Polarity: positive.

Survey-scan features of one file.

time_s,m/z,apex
643,169.984,1.7e1
643,201.009,1.1e1
643,109.028,3.0e0
644,245.893,6.1e0
644,700.339,3.0e0
645,111.985,2.0e1
645,694.394,1.1e1
645,122.963,5.1e0
645,113.015,1.8e1
645,156.995,1.2e1
645,113.522,4.1e0
646,143.962,2.7e1
646,256.931,6.1e0
646,258.895,1.2e1
646,282.920,9.5e0
646,114.015,4.1e0
646,301.906,4.1e0
647,137.969,7.1e0
647,125.973,4.9e0
647,353.274,2.8e1
647,140.996,2.1e1
647,114.977,9.6e0
647,110.517,8.1e0
647,520.322,6.1e0
648,169.980,1.8e1
648,114.972,1.1e1
648,130.009,7.1e0
648,262.863,7.1e0
648,477.296,6.1e0
648,519.326,2.1e1
648,110.525,7.1e0
649,148.976,3.0e0
649,391.294,2.0e0
649,100.968,3.0e0
650,278.228,2.4e1
650,245.881,7.1e0
650,109.020,5.1e0
651,158.004,1.3e1
651,127.967,4.1e0
652,145.931,1.0e1
